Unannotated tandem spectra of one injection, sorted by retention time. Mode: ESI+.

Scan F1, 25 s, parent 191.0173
productMz <- c(85.067, 86.096, 105.965, 107.929, 108.974, 129.016, 130.050, 131.062, 132.100, 133.096, 173.032, 173.093, 175.024, 185.042, 191.016)
h <- c(3, 80, 4, 3, 3, 9, 6, 4, 100, 5, 5, 3, 4, 6, 26)

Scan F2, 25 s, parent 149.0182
productMz <- c(84.045, 102.057, 104.052, 110.008, 113.058, 120.980, 130.087, 130.963, 131.054, 133.030, 149.018)
h <- c(13, 7, 11, 2, 4, 5, 5, 4, 5, 14, 100)

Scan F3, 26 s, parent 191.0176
productMz <- c(84.012, 84.959, 86.095, 102.045, 129.017, 132.101, 132.167, 133.106, 144.112, 146.026, 146.996, 147.027, 163.025, 173.029, 185.028, 191.018)
h <- c(3, 6, 63, 5, 3, 100, 3, 11, 6, 3, 2, 4, 4, 6, 3, 28)

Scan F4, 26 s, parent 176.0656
productMz <- c(101.057, 106.990, 112.087, 116.071, 118.085, 129.018, 132.099, 139.009, 143.002, 157.013, 158.972, 159.051, 159.072, 169.043, 176.067)
h <- c(7, 7, 9, 6, 12, 31, 9, 9, 6, 11, 8, 9, 12, 6, 100)

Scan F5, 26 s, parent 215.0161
productMz <- c(83.020, 86.097, 113.017, 124.036, 127.037, 132.097, 133.101, 137.026, 139.066, 146.939, 146.995, 149.005, 149.021, 154.084, 171.037, 171.994, 173.094, 193.000, 212.023, 215.015)
h <- c(4, 4, 3, 2, 6, 9, 2, 3, 1, 3, 2, 2, 5, 19, 3, 2, 2, 4, 2, 100)

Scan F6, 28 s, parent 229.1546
productMz <- c(84.959, 96.920, 122.021, 126.083, 127.036, 132.103, 141.963, 142.087, 143.089, 163.004, 169.030, 170.081, 171.086, 177.997, 189.005, 207.018, 209.015, 210.102, 210.992, 213.129, 223.049, 229.156)
h <- c(3, 1, 3, 3, 51, 5, 3, 18, 2, 2, 4, 4, 2, 4, 2, 4, 3, 3, 2, 2, 3, 100)

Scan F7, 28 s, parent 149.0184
productMz <- c(84.047, 84.883, 102.090, 104.052, 104.990, 106.954, 119.016, 129.962, 130.054, 131.052, 133.033, 149.018)
h <- c(6, 11, 8, 20, 29, 8, 8, 9, 9, 9, 8, 100)

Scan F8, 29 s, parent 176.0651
productMz <- c(87.046, 90.015, 99.020, 100.969, 102.969, 110.975, 112.048, 114.983, 116.974, 129.101, 130.095, 131.010, 133.929, 140.068, 142.032, 143.000, 144.009, 148.980, 149.027, 159.082, 161.005, 176.066)
h <- c(9, 8, 6, 8, 6, 5, 7, 6, 6, 5, 6, 18, 4, 6, 7, 8, 5, 10, 6, 6, 4, 100)

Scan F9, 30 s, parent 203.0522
productMz <- c(85.064, 86.095, 88.932, 100.929, 102.092, 116.950, 118.935, 127.052, 128.933, 136.953, 142.974, 145.020, 154.964, 160.955, 160.987, 168.960, 178.996, 186.972, 203.053)
h <- c(5, 6, 4, 6, 13, 4, 5, 10, 5, 14, 6, 5, 4, 4, 11, 3, 4, 6, 100)

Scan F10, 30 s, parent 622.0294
productMz <- c(154.082, 176.064, 202.939, 204.065, 204.976, 207.952, 225.936, 226.044, 227.924, 232.906, 243.944, 246.917, 248.978, 250.909, 262.082, 267.944, 270.985, 286.020, 289.939, 290.926, 323.909, 331.952, 341.140, 373.972, 379.130, 393.923, 393.975, 413.972, 415.973, 444.020, 477.991, 492.102, 494.007, 540.007, 558.015, 622.028)
h <- c(5, 5, 3, 5, 3, 3, 3, 12, 4, 3, 3, 4, 4, 4, 3, 3, 3, 3, 3, 4, 3, 4, 3, 8, 3, 3, 5, 4, 4, 3, 4, 3, 5, 12, 7, 100)

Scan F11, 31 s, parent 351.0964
productMz <- c(80.947, 98.976, 100.990, 107.950, 117.991, 119.002, 132.100, 143.001, 158.994, 161.014, 169.057, 171.063, 176.066, 177.008, 179.021, 183.073, 197.029, 200.027, 203.023, 205.031, 206.027, 220.986, 221.035, 222.034, 223.047, 224.048, 239.047, 247.049, 265.058, 266.061, 267.056, 275.029, 283.017, 283.068, 283.097, 305.961)
h <- c(4, 9, 12, 3, 3, 3, 5, 10, 5, 13, 4, 4, 3, 5, 5, 3, 10, 3, 32, 7, 4, 4, 51, 4, 8, 4, 9, 19, 100, 4, 4, 4, 5, 18, 3, 3)

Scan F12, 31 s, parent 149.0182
productMz <- c(84.961, 85.030, 102.043, 104.990, 113.059, 130.048, 130.960, 131.057, 133.029, 147.038, 149.018)
h <- c(19, 8, 5, 9, 8, 8, 7, 8, 6, 4, 100)

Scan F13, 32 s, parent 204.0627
productMz <- c(84.959, 86.098, 90.950, 91.950, 101.002, 113.020, 116.947, 116.983, 117.933, 118.941, 125.024, 127.040, 128.934, 133.106, 135.000, 136.954, 140.073, 142.972, 158.052, 158.975, 159.029, 161.102, 162.016, 176.981, 177.011, 179.025, 180.976, 185.094, 186.127, 202.179, 204.066)
h <- c(4, 4, 4, 5, 3, 4, 5, 4, 4, 23, 5, 8, 8, 4, 6, 3, 4, 3, 3, 4, 2, 5, 2, 9, 8, 6, 5, 5, 3, 5, 100)

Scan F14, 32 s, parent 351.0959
productMz <- c(100.992, 116.985, 124.994, 134.999, 142.999, 144.996, 161.012, 162.016, 168.997, 171.064, 174.058, 175.220, 176.981, 177.008, 179.023, 182.080, 187.031, 193.987, 195.017, 197.031, 202.873, 203.020, 205.036, 218.107, 221.035, 222.037, 223.025, 226.041, 233.065, 239.045, 246.033, 247.047, 248.050, 263.112, 265.060, 283.066)
h <- c(6, 10, 3, 3, 12, 4, 23, 4, 4, 6, 5, 4, 4, 6, 11, 4, 8, 4, 5, 5, 3, 29, 9, 3, 47, 10, 3, 4, 3, 13, 3, 18, 7, 3, 100, 16)

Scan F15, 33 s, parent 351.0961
productMz <- c(86.095, 98.975, 100.990, 101.059, 113.033, 115.007, 116.964, 116.983, 117.985, 143.000, 161.014, 162.013, 172.122, 174.051, 179.022, 182.077, 187.029, 195.017, 197.034, 203.021, 204.068, 205.032, 221.032, 223.043, 226.047, 239.046, 247.049, 249.146, 263.081, 263.960, 265.058, 266.054, 283.068, 342.690, 349.243, 351.093)
h <- c(11, 15, 8, 4, 5, 5, 6, 9, 4, 19, 15, 4, 4, 8, 13, 5, 5, 9, 20, 27, 4, 5, 56, 4, 5, 10, 19, 6, 4, 5, 100, 6, 11, 4, 5, 19)

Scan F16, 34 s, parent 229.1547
productMz <- c(81.012, 83.033, 84.959, 86.079, 97.980, 99.019, 110.061, 125.985, 127.036, 133.035, 133.095, 142.039, 142.087, 143.000, 143.085, 145.045, 152.082, 161.015, 161.966, 162.017, 164.962, 167.050, 171.078, 174.898, 176.054, 185.055, 185.098, 189.980, 203.016, 207.015, 208.016, 217.167, 221.028, 229.155)
h <- c(4, 1, 2, 3, 2, 3, 3, 2, 100, 20, 3, 38, 14, 10, 4, 2, 2, 8, 3, 1, 2, 3, 2, 3, 3, 3, 4, 2, 2, 2, 3, 2, 2, 74)

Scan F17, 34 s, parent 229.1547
productMz <- c(84.961, 87.044, 87.100, 90.014, 114.095, 115.008, 124.073, 125.030, 127.009, 127.035, 128.037, 132.097, 133.040, 139.107, 142.036, 142.085, 143.001, 143.043, 143.091, 144.110, 151.045, 169.005, 176.052, 207.021, 215.040, 221.030, 225.043, 229.156)
h <- c(2, 2, 2, 1, 2, 2, 2, 2, 2, 32, 2, 2, 4, 3, 17, 15, 5, 2, 3, 3, 1, 2, 11, 5, 2, 1, 2, 100)

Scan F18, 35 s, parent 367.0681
productMz <- c(86.096, 114.988, 132.956, 144.962, 149.987, 161.019, 172.940, 176.065, 176.983, 187.053, 189.018, 202.064, 203.001, 203.022, 204.005, 206.025, 209.055, 218.989, 234.018, 235.024, 237.003, 237.114, 243.942, 245.010, 255.033, 261.023, 262.926, 263.018, 264.027, 277.062, 281.029, 319.187, 320.042, 337.209, 347.070, 365.114)
h <- c(10, 11, 17, 17, 11, 12, 12, 34, 24, 9, 12, 12, 18, 10, 11, 15, 13, 18, 20, 20, 30, 16, 15, 10, 12, 16, 10, 100, 20, 28, 48, 11, 12, 12, 12, 11)

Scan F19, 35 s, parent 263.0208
productMz <- c(86.095, 87.045, 98.068, 116.963, 118.945, 130.976, 132.101, 132.993, 133.103, 134.102, 142.951, 145.029, 148.990, 158.975, 159.944, 161.011, 162.972, 171.042, 175.026, 176.981, 179.022, 181.042, 182.084, 189.017, 190.995, 194.992, 195.025, 203.053, 204.981, 209.009, 217.013, 221.984, 222.992, 234.028, 235.023, 243.017)
h <- c(35, 5, 4, 5, 4, 21, 100, 6, 7, 5, 7, 4, 13, 10, 5, 5, 5, 4, 4, 8, 10, 5, 5, 7, 5, 5, 4, 19, 12, 5, 6, 10, 9, 5, 6, 5)

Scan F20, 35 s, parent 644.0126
productMz <- c(86.096, 152.993, 176.066, 186.056, 225.020, 248.907, 254.976, 256.938, 258.036, 258.920, 303.929, 307.056, 320.005, 326.903, 329.903, 360.057, 361.975, 364.046, 382.922, 393.036, 402.995, 421.080, 449.932, 452.854, 453.943, 467.171, 502.038, 511.971, 516.093, 528.042, 541.001, 543.112, 555.811, 595.015, 633.889, 644.013)
h <- c(6, 6, 13, 6, 8, 5, 5, 10, 7, 6, 5, 7, 5, 6, 5, 7, 5, 7, 5, 6, 6, 5, 7, 5, 5, 12, 5, 7, 5, 5, 7, 5, 6, 5, 5, 100)

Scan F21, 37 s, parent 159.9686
productMz <- c(76.016, 84.933, 94.026, 97.968, 99.042, 113.963, 117.053, 131.968, 132.969, 135.002, 140.941, 141.965, 148.972, 159.967)
h <- c(24, 17, 32, 31, 24, 14, 19, 18, 8, 18, 20, 26, 15, 100)

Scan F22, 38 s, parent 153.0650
productMz <- c(80.991, 81.031, 82.066, 111.042, 125.056, 126.063, 135.943, 136.038, 142.035, 153.063)
h <- c(8, 6, 6, 7, 6, 4, 4, 20, 12, 100)

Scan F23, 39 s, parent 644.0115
productMz <- c(149.016, 161.017, 164.917, 177.062, 211.049, 244.875, 258.926, 280.092, 284.890, 288.957, 291.071, 316.138, 320.858, 322.043, 335.039, 354.993, 355.086, 355.919, 371.052, 372.450, 391.947, 397.023, 409.006, 440.983, 449.049, 507.893, 514.827, 515.023, 538.945, 540.997, 568.852, 574.903, 641.097, 642.254, 644.007)
h <- c(19, 10, 10, 11, 7, 11, 8, 8, 8, 9, 13, 12, 12, 10, 7, 6, 5, 9, 11, 12, 7, 7, 9, 6, 15, 7, 14, 11, 12, 7, 7, 6, 8, 13, 100)

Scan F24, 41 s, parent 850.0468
productMz <- c(177.096, 203.052, 207.068, 210.920, 227.924, 236.953, 245.937, 246.918, 266.927, 278.058, 307.116, 318.001, 319.956, 320.927, 341.931, 375.943, 451.965, 455.946, 460.311, 460.989, 471.956, 523.954, 543.973, 567.564, 569.986, 583.628, 630.175, 645.022, 652.483, 679.211, 709.692, 806.714, 808.005, 808.997, 847.084, 850.054)
h <- c(7, 6, 7, 7, 7, 7, 8, 16, 10, 6, 5, 5, 6, 6, 6, 9, 8, 8, 6, 7, 5, 5, 7, 6, 6, 9, 6, 6, 7, 6, 5, 7, 100, 10, 8, 36)

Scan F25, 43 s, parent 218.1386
productMz <- c(84.965, 85.025, 116.951, 117.067, 118.938, 125.002, 125.984, 128.013, 129.989, 132.036, 132.108, 134.986, 135.950, 141.054, 144.100, 144.964, 146.061, 153.000, 154.963, 162.907, 169.077, 172.105, 173.032, 174.060, 177.085, 177.992, 178.998, 218.141)
h <- c(8, 23, 6, 7, 9, 9, 8, 8, 10, 8, 9, 8, 6, 7, 15, 9, 8, 8, 8, 10, 12, 3, 5, 10, 7, 8, 3, 100)

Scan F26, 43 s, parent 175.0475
productMz <- c(83.021, 84.958, 98.109, 105.051, 112.990, 118.943, 119.094, 128.017, 131.926, 132.046, 134.958, 151.003, 158.973, 160.069, 165.004, 175.048)
h <- c(15, 15, 17, 11, 9, 10, 9, 12, 10, 10, 11, 15, 10, 9, 15, 100)

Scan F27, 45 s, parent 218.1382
productMz <- c(82.955, 83.021, 84.958, 85.026, 102.970, 125.983, 129.015, 132.965, 134.990, 135.871, 142.862, 145.064, 148.977, 154.998, 156.092, 158.953, 159.083, 160.967, 173.045, 173.084, 175.002, 176.985, 178.094, 185.098, 193.032, 195.111, 197.011, 207.024, 218.140)
h <- c(16, 15, 12, 31, 14, 25, 20, 12, 14, 13, 15, 22, 13, 31, 29, 14, 22, 18, 16, 15, 12, 11, 16, 22, 12, 6, 9, 18, 100)

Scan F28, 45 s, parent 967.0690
productMz <- c(150.044, 159.033, 169.043, 203.052, 223.065, 291.069, 320.972, 382.971, 431.093, 433.935, 441.996, 442.905, 458.032, 527.008, 543.875, 545.976, 548.808, 604.998, 614.046, 659.914, 674.112, 688.928, 692.786, 697.977, 715.979, 733.927, 741.810, 742.834, 785.587, 789.983, 865.805, 922.004, 922.111, 923.014, 923.545, 924.703)
h <- c(4, 5, 6, 6, 6, 12, 4, 4, 7, 5, 6, 4, 5, 5, 7, 4, 6, 4, 4, 4, 5, 7, 7, 6, 7, 6, 4, 6, 4, 8, 9, 100, 6, 12, 5, 4)

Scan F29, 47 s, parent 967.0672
productMz <- c(114.065, 218.919, 227.010, 229.918, 247.933, 288.977, 299.930, 314.251, 321.920, 327.964, 338.901, 358.885, 373.007, 389.030, 389.994, 390.918, 480.763, 499.109, 619.026, 670.902, 677.949, 681.663, 690.816, 694.977, 754.747, 788.828, 789.957, 861.110, 872.018, 917.841, 921.808, 921.917, 922.005, 923.028, 924.005, 947.299)
h <- c(9, 8, 10, 10, 17, 11, 6, 10, 6, 9, 5, 7, 11, 7, 6, 6, 9, 10, 5, 8, 10, 10, 9, 12, 7, 11, 9, 7, 10, 7, 8, 9, 100, 20, 7, 5)

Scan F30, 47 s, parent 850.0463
productMz <- c(137.044, 175.042, 175.998, 193.007, 233.982, 236.128, 236.961, 247.929, 248.024, 248.916, 258.961, 276.977, 289.935, 291.048, 306.975, 313.042, 338.790, 375.960, 409.944, 438.935, 439.997, 483.910, 526.526, 554.007, 583.977, 584.977, 597.012, 639.823, 656.018, 675.989, 678.000, 722.026, 806.785, 807.995, 808.964, 809.014)
h <- c(6, 5, 4, 7, 5, 6, 11, 5, 5, 4, 5, 5, 4, 6, 5, 5, 5, 4, 5, 4, 6, 5, 7, 4, 4, 3, 5, 5, 3, 4, 4, 5, 5, 100, 4, 7)

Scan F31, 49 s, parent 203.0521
productMz <- c(84.961, 90.945, 97.966, 113.967, 114.959, 115.959, 118.943, 128.938, 128.953, 130.992, 131.972, 132.955, 136.953, 139.134, 141.959, 142.941, 143.001, 143.990, 146.025, 148.978, 154.943, 154.972, 157.130, 159.968, 160.873, 160.970, 160.989, 161.014, 163.021, 166.978, 178.903, 178.991, 181.016, 186.011)
h <- c(17, 14, 20, 15, 20, 6, 37, 13, 15, 9, 15, 14, 44, 23, 95, 10, 37, 13, 13, 5, 14, 17, 7, 100, 9, 23, 33, 13, 31, 14, 14, 13, 19, 17)

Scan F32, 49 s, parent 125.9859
productMz <- c(84.960, 97.012)
h <- c(100, 6)

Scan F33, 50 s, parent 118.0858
productMz <- c(90.947, 91.052, 118.087)
h <- c(10, 11, 100)

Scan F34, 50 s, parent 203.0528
productMz <- c(76.101, 84.960, 86.094, 97.968, 100.999, 103.078, 111.982, 113.962, 116.973, 118.942, 119.948, 128.940, 129.995, 130.949, 132.099, 132.977, 136.958, 141.955, 142.973, 142.999, 143.937, 145.011, 145.041, 146.949, 154.951, 159.066, 159.964, 160.951, 160.970, 177.001, 177.106, 178.979, 178.999, 181.025, 186.948, 203.051)
h <- c(9, 37, 12, 12, 9, 13, 11, 27, 38, 51, 12, 14, 16, 11, 13, 17, 9, 100, 19, 11, 15, 8, 12, 13, 12, 12, 57, 9, 9, 9, 16, 8, 24, 12, 13, 88)

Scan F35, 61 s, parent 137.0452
productMz <- c(94.063, 107.949, 110.035, 117.933, 118.063, 119.033, 119.066, 120.017, 137.045)
h <- c(9, 4, 6, 4, 13, 4, 8, 4, 100)

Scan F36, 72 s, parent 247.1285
productMz <- c(84.046, 98.975, 118.087, 119.007, 119.090, 122.058, 129.042, 130.050, 132.066, 146.966, 147.001, 148.959, 156.060, 156.105, 159.971, 177.005, 181.038, 181.956, 184.096, 185.098, 197.024, 201.119, 202.042, 206.975, 206.997, 211.171, 220.011, 230.102, 240.050, 247.131)
h <- c(16, 7, 74, 3, 10, 8, 3, 18, 8, 7, 8, 4, 5, 10, 11, 4, 5, 6, 30, 5, 6, 6, 5, 8, 6, 8, 5, 10, 9, 100)

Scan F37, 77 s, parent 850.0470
productMz <- c(131.958, 141.050, 210.043, 225.936, 227.932, 232.934, 235.981, 236.953, 245.941, 248.915, 255.923, 263.073, 266.925, 276.967, 290.893, 297.927, 317.931, 320.920, 357.891, 360.958, 382.897, 386.863, 403.002, 465.104, 511.049, 547.453, 550.985, 639.952, 644.184, 694.010, 808.001, 809.006, 810.003, 812.867, 835.345, 850.047)
h <- c(7, 5, 5, 5, 8, 7, 4, 4, 7, 7, 5, 6, 6, 4, 5, 5, 10, 5, 4, 5, 7, 7, 5, 5, 4, 6, 4, 5, 4, 6, 100, 14, 4, 6, 6, 17)

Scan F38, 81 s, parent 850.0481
productMz <- c(163.037, 167.066, 182.979, 223.092, 225.930, 229.929, 230.927, 236.960, 245.945, 247.926, 295.945, 310.113, 317.949, 333.953, 338.178, 359.940, 369.026, 393.998, 396.073, 440.978, 488.270, 502.887, 531.244, 539.411, 560.706, 560.984, 584.959, 593.446, 604.170, 678.960, 706.943, 790.966, 808.003, 808.995, 810.006, 850.057)
h <- c(6, 8, 9, 7, 6, 5, 8, 15, 5, 9, 8, 6, 8, 6, 5, 6, 8, 6, 6, 6, 6, 6, 10, 6, 6, 9, 6, 7, 7, 5, 7, 8, 100, 12, 10, 20)

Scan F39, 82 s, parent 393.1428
productMz <- c(113.007, 129.022, 135.001, 139.005, 157.018, 160.991, 179.035, 184.022, 186.991, 193.039, 196.843, 198.926, 207.026, 211.044, 217.044, 219.034, 237.063, 247.082, 260.044, 264.960, 273.048, 278.040, 290.974, 292.098, 292.961, 293.020, 293.086, 294.047, 295.023, 311.103, 332.313, 349.115, 351.111, 355.031, 370.212, 373.202)
h <- c(15, 30, 23, 18, 20, 16, 18, 13, 15, 45, 16, 17, 19, 20, 12, 17, 29, 14, 19, 17, 14, 17, 19, 15, 23, 13, 100, 15, 24, 20, 22, 15, 18, 15, 13, 24)

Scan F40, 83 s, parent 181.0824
productMz <- c(78.995, 89.939, 97.966, 101.015, 113.961, 115.008, 121.058, 122.055, 123.041, 123.079, 130.151, 131.004, 131.973, 138.966, 139.982, 141.960, 142.041, 146.980, 150.034, 150.951, 159.970, 161.025, 162.937, 163.036, 163.074, 165.052, 175.989, 177.970)
h <- c(8, 5, 18, 6, 12, 14, 11, 10, 11, 12, 14, 16, 10, 12, 9, 64, 12, 11, 10, 10, 100, 8, 8, 10, 17, 19, 7, 11)

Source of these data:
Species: Homo sapiens
Instrument: maXis 4G
Preparation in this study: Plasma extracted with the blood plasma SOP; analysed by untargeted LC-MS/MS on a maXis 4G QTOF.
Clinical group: healthy
Material: blood plasma
Data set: Nobel twin study blood plasma
